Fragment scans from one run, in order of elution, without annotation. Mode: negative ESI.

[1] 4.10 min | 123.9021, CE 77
41.9985 [6]
43.9902 [2]
61.9885 [4]
72.0579 [2]
79.9573 [2]
82.0408 [2]
94.0300 [2]
103.1423 [1]
115.0052 [1]
123.9022 [100]

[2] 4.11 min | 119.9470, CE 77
61.9884 [100]
119.9471 [6]

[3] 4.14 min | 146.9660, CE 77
61.9884 [100]

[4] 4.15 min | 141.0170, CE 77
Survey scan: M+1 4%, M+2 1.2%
59.0139 [100]

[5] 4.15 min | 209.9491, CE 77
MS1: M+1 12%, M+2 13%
61.9883 [100]
78.9591 [5]
152.9960 [4]
209.9491 [30]

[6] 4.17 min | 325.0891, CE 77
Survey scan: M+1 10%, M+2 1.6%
61.9884 [100]

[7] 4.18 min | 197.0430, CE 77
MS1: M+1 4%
45.9935 [4]
61.9884 [100]
126.0563 [4]
134.8656 [10]
178.9835 [10]

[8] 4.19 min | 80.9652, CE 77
63.9627 [1]
80.9652 [100]

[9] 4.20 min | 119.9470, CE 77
61.9883 [100]
119.9470 [7]

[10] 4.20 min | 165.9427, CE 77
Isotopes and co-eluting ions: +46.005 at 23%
61.9884 [100]
80.9650 [8]
101.9809 [28]

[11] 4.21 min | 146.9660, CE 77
61.9884 [100]

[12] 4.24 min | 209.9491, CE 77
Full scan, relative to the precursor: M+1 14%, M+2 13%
61.9884 [100]
78.9591 [5]
152.9960 [7]
209.9492 [34]

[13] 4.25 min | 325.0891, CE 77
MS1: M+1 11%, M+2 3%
61.9884 [100]

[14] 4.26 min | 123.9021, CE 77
41.9985 [5]
61.9884 [5]
79.9575 [3]
94.0294 [2]
123.9022 [100]

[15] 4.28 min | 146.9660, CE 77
61.9884 [100]

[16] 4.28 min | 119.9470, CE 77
61.9884 [100]
119.9472 [6]

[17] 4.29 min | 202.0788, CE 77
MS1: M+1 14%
59.0138 [100]
61.9884 [52]
137.1604 [13]
137.9404 [20]
144.8696 [17]
156.9902 [14]
174.9929 [22]

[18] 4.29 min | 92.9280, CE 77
41.0771 [7]
56.7849 [7]
79.6027 [6]
92.9280 [100]

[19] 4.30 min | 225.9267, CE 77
61.9883 [100]
225.9267 [18]

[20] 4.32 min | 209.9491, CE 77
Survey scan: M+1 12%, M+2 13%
61.9884 [100]
209.9491 [22]

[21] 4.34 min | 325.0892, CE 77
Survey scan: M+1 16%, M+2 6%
61.9884 [100]
79.9573 [8]
135.0315 [4]

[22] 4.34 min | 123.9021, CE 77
41.9985 [4]
47.8998 [1]
54.9384 [2]
61.9884 [3]
79.9575 [3]
94.0298 [2]
95.0789 [2]
102.0435 [1]
102.8653 [2]
123.9022 [100]

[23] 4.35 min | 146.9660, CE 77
61.9884 [100]

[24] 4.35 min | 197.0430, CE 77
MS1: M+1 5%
61.9884 [100]
126.0563 [5]
134.8656 [13]
178.9839 [17]

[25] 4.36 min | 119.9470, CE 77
61.9884 [100]
119.9471 [7]

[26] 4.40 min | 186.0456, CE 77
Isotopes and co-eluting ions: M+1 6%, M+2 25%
42.9997 [27]
71.0139 [7]
115.0209 [100]

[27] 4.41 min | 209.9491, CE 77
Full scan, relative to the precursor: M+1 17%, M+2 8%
61.9884 [100]
78.9591 [4]
152.9962 [5]
209.9492 [22]

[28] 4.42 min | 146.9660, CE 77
61.9884 [100]
89.0244 [6]

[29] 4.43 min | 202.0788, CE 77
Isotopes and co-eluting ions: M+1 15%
61.9885 [37]
89.0245 [99]
90.0278 [21]
91.0285 [100]
131.0020 [18]
144.8698 [22]

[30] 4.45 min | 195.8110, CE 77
47.9344 [5]
59.9787 [5]
61.9884 [100]
71.9553 [5]
80.9653 [5]
109.9920 [6]
111.0202 [8]
116.9398 [5]
130.9931 [5]
153.9233 [13]
160.8423 [35]
195.8115 [10]

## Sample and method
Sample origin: Mus musculus
MS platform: Thermo orbitrap exploris 240
Sample: genotype: control (empty vector); treatment: unlabeled BCAA; material: differentiated brown adipocytes; chromatography: HILIC; ACQUITY UPLC BEH Amide (100 × 2.1mm, 1.7um)
Data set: 13C BCAA tracing in differentiated brown adipocyte
Accession: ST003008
